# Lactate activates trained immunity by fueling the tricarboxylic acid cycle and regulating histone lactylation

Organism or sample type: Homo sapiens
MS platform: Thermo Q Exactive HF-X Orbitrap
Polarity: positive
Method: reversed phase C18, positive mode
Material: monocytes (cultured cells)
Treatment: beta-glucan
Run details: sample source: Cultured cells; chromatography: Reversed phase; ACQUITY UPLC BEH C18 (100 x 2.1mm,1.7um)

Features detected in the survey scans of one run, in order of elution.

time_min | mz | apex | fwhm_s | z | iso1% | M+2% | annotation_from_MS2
4.31 | 245.1859 | 1.4e6 | 3 | 1 | 14 | - |
4.38 | 181.0973 | 3.3e5 | 4 | - | - | - | C9H13N2O2+
4.46 | 377.1448 | 7.4e6 | 4 | 1 | 18 | 2 | Riboflavin, C17H20N4O6 [M+H]+
4.46 | 163.9767 | 1.2e6 | 26 | - | - | - |
4.46 | 399.1270 | 3.9e5 | 3 | - | - | - |
4.46 | 181.9873 | 3.3e5 | 150 | 1 | 4 | - |
4.47 | 172.9771 | 4.1e5 | 3 | - | - | - |
4.47 | 194.1177 | 3.7e5 | 43 | - | - | - | C11H16NO2+
4.49 | 181.0973 | 4.2e5 | 3 | 1 | 10 | - | C9H13N2O2+
4.50 | 245.1858 | 4.7e5 | 4 | 1 | 15 | - |
4.53 | 163.9767 | 1.1e6 | 15 | - | - | - |
4.69 | 253.1182 | 1.4e6 | 4 | 1 | 12 | 1 |
4.73 | 260.1855 | 3.6e5 | 3 | 1 | 14 | - |
4.77 | 163.9767 | 1.0e6 | 3 | - | - | - |
4.79 | 198.1279 | 3.4e5 | 4 | 1 | 14 | - | C14H16N+
4.80 | 170.1176 | 6.1e5 | 5 | 1 | 10 | - |
4.82 | 163.9767 | 1.1e6 | 92 | - | - | - |
4.83 | 170.0814 | 1.1e6 | 4 | 1 | 10 | - | C8H12NO3+
4.83 | 348.0700 | 4.8e5 | 32 | 1 | 12 | 2 | C10H15N5O7P+
4.84 | 253.1181 | 2.4e6 | 4 | 1 | 13 | 1 | C12H17N2O4+
4.84 | 172.1333 | 5.4e5 | 6 | 1 | 10 | - | C9H18NO2+
4.92 | 186.1126 | 7.7e5 | 3 | 1 | 9 | - | C9H16NO3+
4.97 | 307.1398 | 3.7e5 | 4 | 1 | 15 | - |
4.98 | 302.2072 | 1.3e6 | 4 | 1 | 15 | - | C14H28N3O4+
4.98 | 262.0743 | 7.0e5 | 4 | 1 | 11 | 4 | C10H16NO5S+
5.02 | 189.1314 | 5.0e5 | 4 | 1 | 9 | - |
5.04 | 186.1126 | 1.7e6 | 4 | 1 | 10 | - | C9H16NO3+
5.04 | 304.2115 | 1.2e6 | 4 | 1 | 16 | - | CAR 8:0;O, C15H29NO5 [M+H]+
5.07 | 220.0969 | 1.1e6 | 3 | 1 | 13 | - | C12H14NO3+
5.16 | 204.1232 | 6.9e5 | 4 | 1 | 10 | - | C9H18NO4+
5.25 | 304.2115 | 1.1e6 | 3 | 1 | 16 | - | CAR 8:0;O, C15H29NO5 [M+H]+
5.27 | 238.1074 | 4.0e5 | 4 | 1 | 14 | - |
5.46 | 167.1044 | 8.4e5 | 3 | 1 | 9 | - |
5.48 | 167.1047 | 3.9e5 | 4 | 1 | 19 | - |
5.68 | 218.2114 | 1.2e6 | 3 | 1 | 13 | - |
5.68 | 194.1178 | 3.7e5 | 148 | - | - | - | C11H16NO2+
5.69 | 336.1662 | 3.5e5 | 4 | 1 | 17 | 2 |
5.74 | 243.0876 | 4.2e5 | 5 | 1 | 13 | - | lumichrome, C12H10N4O2 [M+H]+
5.76 | 228.1231 | 4.0e5 | 4 | 1 | 11 | - | C11H18NO4+
5.76 | 220.1366 | 3.4e5 | 4 | - | - | - | C10H22NO2S+
5.77 | 171.1493 | 4.4e5 | 5 | 1 | 10 | - | C9H19N2O+
5.80 | 163.0606 | 3.5e5 | 12 | 1 | 6 | 8 |
5.81 | 262.2375 | 3.4e5 | 5 | 1 | 15 | - |
5.82 | 262.1073 | 4.5e5 | 4 | 1 | 15 | - | C14H16NO4+
5.90 | 163.0392 | 1.7e6 | 4 | 1 | 10 | - |
6.00 | 358.2334 | 1.2e6 | 3 | 1 | 20 | 2 | C17H32N3O5+
6.23 | 236.1676 | 7.4e5 | 39 | 1 | 12 | 4 | C11H26NO2S+
6.46 | 332.2428 | 1.3e6 | 4 | 1 | 18 | 1 | CAR 10:0;O, C17H33NO5 [M+H]+
6.47 | 264.2320 | 2.5e6 | 4 | 1 | 19 | 1 | C17H30NO+
6.47 | 219.1744 | 9.8e5 | 4 | 1 | 16 | 1 | C15H23O+
6.47 | 234.0583 | 7.3e5 | 6 | 1 | 13 | 5 |
6.47 | 256.0402 | 3.8e5 | 6 | 1 | 13 | 4 |
6.52 | 331.2166 | 3.7e5 | 9 | 1 | 25 | 3 |
6.59 | 332.2427 | 1.6e6 | 4 | 1 | 19 | 1 | CAR 10:0;O, C17H33NO5 [M+H]+
6.73 | 212.1645 | 3.4e5 | 5 | 1 | 14 | - | C12H22NO2+
6.78 | 214.1802 | 5.8e5 | 5 | 1 | 13 | - |
6.82 | 163.0754 | 1.7e6 | 9 | 1 | 11 | - | C10H11O2+
6.90 | 246.2426 | 2.5e6 | 4 | 1 | 15 | - | C14H32NO2+
6.90 | 261.1095 | 1.7e6 | 9 | 1 | 13 | - |
6.90 | 239.1277 | 1.0e6 | 5 | 1 | 14 | - | C13H19O4+
6.90 | 284.1853 | 3.7e5 | 9 | 1 | 15 | - |
6.92 | 248.1677 | 3.4e5 | 4 | 1 | 12 | - | C12H26NO2S+
6.93 | 163.1116 | 1.8e6 | 4 | 1 | 12 | - | C11H15O+
6.95 | 290.2687 | 3.6e5 | 5 | 1 | 18 | - |
7.01 | 358.2586 | 4.1e5 | 4 | 1 | 20 | - |
7.01 | 177.0548 | 3.3e5 | 4 | 1 | 11 | - |
7.03 | 347.2215 | 7.6e5 | 4 | 1 | 23 | 2 |
7.17 | 158.1540 | 3.2e6 | 4 | 1 | 10 | - | C9H20NO+
7.19 | 226.1800 | 3.7e6 | 6 | 1 | 14 | - |
7.19 | 244.1904 | 2.7e6 | 6 | 1 | 15 | - | C13H26NO3+
7.19 | 266.1723 | 1.4e6 | 6 | 1 | 13 | - |
7.25 | 382.1537 | 8.2e5 | 5 | - | - | - |
7.28 | 228.1955 | 1.5e7 | 7 | 1 | 14 | - | C13H26NO2+
7.28 | 282.2035 | 4.8e6 | 7 | 1 | 15 | - |
7.28 | 250.1774 | 2.3e6 | 7 | 1 | 14 | - |
7.28 | 193.1588 | 7.4e5 | 7 | 1 | 13 | - |
7.28 | 211.1692 | 7.3e5 | 7 | 1 | 15 | - | C13H23O2+
7.28 | 273.2533 | 6.1e5 | 7 | 1 | 16 | - |
7.28 | 175.1481 | 4.3e5 | 7 | - | - | - | C13H19+
7.33 | 393.2244 | 4.4e5 | 15 | 1 | 20 | - |
7.36 | 393.2853 | 1.2e6 | 5 | - | - | - |
7.36 | 376.2587 | 1.2e6 | 5 | - | - | - | C21H34N3O3+
7.39 | 225.1960 | 3.8e5 | 5 | - | - | - | C13H25N2O+
7.42 | 353.2303 | 2.4e6 | 23 | 1 | 20 | - | C20H33O5+
7.42 | 360.2738 | 2.2e6 | 11 | 1 | 22 | 2 | CAR 12:0;O, C19H37NO5 [M+H]+
7.42 | 274.1832 | 3.5e5 | 5 | 1 | 14 | - | C14H28NO2S+
7.45 | 217.1434 | 4.6e5 | 7 | 1 | 12 | - |
7.48 | 348.2740 | 1.3e6 | 11 | 1 | 20 | - |
7.51 | 223.0636 | 1.6e6 | 9 | 1 | 7 | 11 |
7.51 | 295.2263 | 1.1e6 | 15 | 1 | 20 | - | C18H31O3+
7.51 | 195.1380 | 5.2e5 | 15 | 1 | 12 | - | C12H19O2+
7.51 | 227.1640 | 3.6e5 | 15 | 1 | 15 | - |
7.54 | 384.2739 | 5.1e5 | 9 | - | - | - |
7.54 | 327.0077 | 4.5e5 | 8 | - | - | - |
7.54 | 329.0047 | 4.5e5 | 8 | - | - | - |
7.61 | 163.0390 | 1.5e6 | 7 | 1 | 10 | - |
7.61 | 153.1274 | 3.5e5 | 7 | - | - | - |
7.67 | 242.2112 | 4.8e5 | 7 | - | - | - | C14H28NO2+
7.72 | 274.2731 | 5.4e8 | 6 | 1 | 18 | 1 |
7.72 | 318.2994 | 2.8e7 | 5 | 1 | 18 | - |
7.72 | 296.2552 | 4.6e6 | 5 | 1 | 20 | - |
7.72 | 273.9640 | 1.1e6 | 6 | 3 | 45 | - |
7.72 | 256.2632 | 4.4e5 | 6 | 1 | 18 | - |
7.74 | 272.2582 | 9.3e6 | 6 | 1 | 16 | 16 | C16H34NO2+
7.74 | 362.3256 | 1.4e6 | 5 | - | - | - | C20H44NO4+
7.74 | 300.1985 | 5.2e5 | 8 | - | - | - | C16H30NO2S+
7.77 | 231.1587 | 7.0e5 | 8 | 1 | 14 | - |
7.80 | 230.2475 | 2.8e7 | 7 | 1 | 16 | - |
7.80 | 290.2684 | 3.8e6 | 5 | 1 | 17 | - | C16H36NO3+
7.83 | 386.2894 | 1.2e6 | 9 | 1 | 21 | 3 |
7.83 | 200.2372 | 1.2e6 | 5 | - | - | - | C13H30N+
7.83 | 258.2060 | 4.6e5 | 5 | 1 | 18 | - | C14H28NO3+
7.83 | 342.2633 | 4.1e5 | 7 | - | - | - | CAR 12:1, C19H35NO4 [M+H]+
7.83 | 317.2105 | 3.5e5 | 34 | - | - | - |
7.86 | 186.2215 | 6.5e6 | 5 | 1 | 14 | - | C12H28N+
7.86 | 288.2892 | 2.1e6 | 7 | 1 | 18 | - |
7.86 | 377.2295 | 4.9e5 | 26 | 1 | 22 | - | C20H34NaO5+
7.89 | 272.2580 | 2.3e6 | 9 | 1 | 17 | - | C16H34NO2+
7.89 | 214.2528 | 5.5e5 | 7 | 1 | 14 | - |
7.92 | 258.2423 | 1.2e6 | 7 | 1 | 17 | - |
7.92 | 373.2350 | 4.8e5 | 7 | - | - | - |
7.92 | 239.1615 | 4.3e5 | 7 | - | - | - |
7.95 | 172.1695 | 4.6e5 | 7 | - | - | - |
7.95 | 319.2261 | 4.1e5 | 16 | 1 | 19 | - | C20H31O3+
7.98 | 244.2631 | 1.2e6 | 6 | 1 | 20 | - | C15H34NO+
7.98 | 368.2788 | 4.5e5 | 7 | 1 | 22 | - | C21H38NO4+
8.01 | 288.2891 | 5.5e6 | 5 | 1 | 19 | - |
8.01 | 375.2137 | 1.4e6 | 7 | 1 | 20 | - | C20H32NaO5+
8.01 | 335.2195 | 1.4e6 | 7 | 1 | 15 | - |
8.01 | 286.3100 | 1.2e6 | 5 | - | - | - | C18H40NO+
8.01 | 330.2633 | 9.6e5 | 7 | 1 | 20 | - | C18H36NO4+
8.01 | 370.2581 | 4.3e5 | 7 | 1 | 23 | - | C20H36NO5+
8.04 | 228.1955 | 1.8e6 | 9 | 1 | 15 | - | C13H26NO2+
8.04 | 296.2191 | 9.5e5 | 7 | 1 | 15 | - |
8.04 | 256.2267 | 5.2e5 | 7 | - | - | - | C15H30NO2+
8.07 | 302.2143 | 1.0e6 | 5 | - | - | - | C16H32NO2S+
8.07 | 367.2450 | 5.9e5 | 19 | 1 | 19 | - |
8.10 | 304.2840 | 3.5e6 | 8 | 1 | 19 | - | C17H38NO3+
8.10 | 388.3050 | 2.1e6 | 11 | 1 | 23 | 3 | CAR 14:0;O, C21H41NO5 [M+H]+
8.10 | 244.2632 | 1.4e6 | 8 | - | - | - | C15H34NO+
8.14 | 279.1011 | 3.9e5 | 6 | 1 | 20 | - | C18H15O3+
8.17 | 399.2134 | 7.7e5 | 22 | - | - | - | C22H32NaO5+
8.17 | 394.2580 | 4.4e5 | 16 | 1 | 23 | - | CAR 15:4;O, C22H35NO5 [M+H]+
8.23 | 318.2410 | 1.7e7 | 5 | 1 | 20 | - |
8.23 | 340.2230 | 2.3e6 | 5 | - | - | - |
8.23 | 370.2944 | 7.4e5 | 18 | - | - | - | CAR 14:1, C21H39NO4 [M+H]+
8.29 | 302.3046 | 8.9e6 | 5 | 1 | 20 | - |
8.32 | 235.1689 | 3.3e6 | 5 | 1 | 16 | - | C15H23O2+
8.32 | 346.3308 | 2.5e6 | 5 | - | - | - |
8.32 | 291.1950 | 3.6e5 | 7 | - | - | - | C18H27O3+
8.35 | 298.2734 | 5.5e6 | 7 | 1 | 20 | - |
8.35 | 280.2629 | 1.8e6 | 7 | 1 | 20 | - |
8.35 | 277.1795 | 8.1e5 | 7 | - | - | - | C17H25O3+
8.35 | 318.2996 | 5.4e5 | 5 | - | - | - |
8.35 | 161.0960 | 4.7e5 | 7 | - | - | - | C11H13O+
8.35 | 350.2534 | 3.3e5 | 29 | 1 | 14 | - |
8.38 | 335.2184 | 8.7e6 | 7 | 1 | 20 | 2 | C18H32NaO4+
8.38 | 295.2261 | 4.3e6 | 11 | 1 | 20 | - |
8.38 | 330.2632 | 3.8e6 | 7 | 1 | 20 | 2 | C18H36NO4+
8.38 | 258.2787 | 1.9e6 | 5 | - | - | - |
8.38 | 293.2106 | 1.6e6 | 9 | 1 | 18 | - | C18H29O3+
8.38 | 277.2156 | 1.6e6 | 12 | 1 | 19 | - | C18H29O2+
8.38 | 396.3099 | 1.1e6 | 5 | 1 | 23 | - | CAR 16:2, C23H41NO4 [M+H]+
8.38 | 311.2210 | 1.0e6 | 9 | 1 | 18 | - | C18H31O4+
8.38 | 333.2031 | 6.9e5 | 9 | 1 | 19 | 4 |
8.38 | 358.2944 | 5.3e5 | 7 | 1 | 23 | - | C20H40NO4+
8.38 | 309.2418 | 3.6e5 | 7 | - | - | - |
8.40 | 227.1639 | 1.3e6 | 5 | 1 | 15 | - | C13H23O3+
8.40 | 195.1378 | 1.2e6 | 5 | 1 | 14 | - |
8.40 | 316.3203 | 1.1e6 | 7 | - | - | - | C19H42NO2+
8.40 | 214.2527 | 6.8e5 | 5 | - | - | - |
8.40 | 354.2631 | 6.8e5 | 7 | 1 | 20 | - | C20H36NO4+
8.40 | 213.1483 | 5.3e5 | 5 | - | - | - | C12H21O3+
8.40 | 155.1066 | 3.6e5 | 7 | - | - | - |
8.46 | 163.0752 | 8.1e6 | 5 | 1 | 11 | - | C10H11O2+
8.46 | 365.1350 | 4.8e6 | 5 | 1 | 22 | 3 |
8.46 | 343.1532 | 3.6e6 | 5 | 1 | 22 | - | C20H23O5+
8.46 | 388.2110 | 1.0e6 | 5 | 1 | 23 | - |
8.46 | 272.2942 | 4.3e5 | 5 | 1 | 19 | - | C17H38NO+
8.49 | 372.3099 | 3.9e6 | 5 | 1 | 24 | - |
8.49 | 360.1799 | 9.1e5 | 5 | 1 | 21 | - |
8.49 | 337.2345 | 6.9e5 | 11 | 1 | 18 | - |
8.49 | 297.2418 | 4.7e5 | 7 | 1 | 17 | - |
8.49 | 279.2312 | 3.3e5 | 11 | - | - | - |
8.52 | 263.2001 | 4.6e6 | 7 | 1 | 19 | - | C17H27O2+
8.52 | 316.3204 | 1.6e6 | 7 | 1 | 21 | - | C19H42NO2+
8.52 | 303.1925 | 1.3e6 | 11 | - | - | - |
8.52 | 396.3101 | 4.4e5 | 7 | - | - | - | CAR 16:2, C23H41NO4 [M+H]+
8.52 | 381.2029 | 3.8e5 | 7 | 1 | 23 | - |
8.55 | 359.2188 | 2.5e6 | 9 | 1 | 22 | - |
8.55 | 325.2156 | 1.1e6 | 12 | 1 | 24 | - |
8.55 | 287.2000 | 1.1e6 | 9 | 1 | 22 | - | C19H27O2+
8.55 | 333.2030 | 5.5e5 | 7 | - | - | - |
8.55 | 327.1924 | 4.0e5 | 9 | 1 | 23 | - |
8.58 | 383.2185 | 3.3e6 | 7 | 1 | 24 | 3 | C22H32NaO4+
8.58 | 378.2632 | 1.9e6 | 7 | 1 | 26 | - | C22H36NO4+
8.58 | 343.2260 | 1.3e6 | 10 | 1 | 22 | 3 | C22H31O3+
8.58 | 332.3152 | 1.2e6 | 7 | 1 | 19 | - | C19H42NO3+
8.58 | 223.0963 | 5.1e5 | 5 | - | - | - |
8.61 | 256.2631 | 4.1e5 | 8 | 1 | 16 | - |
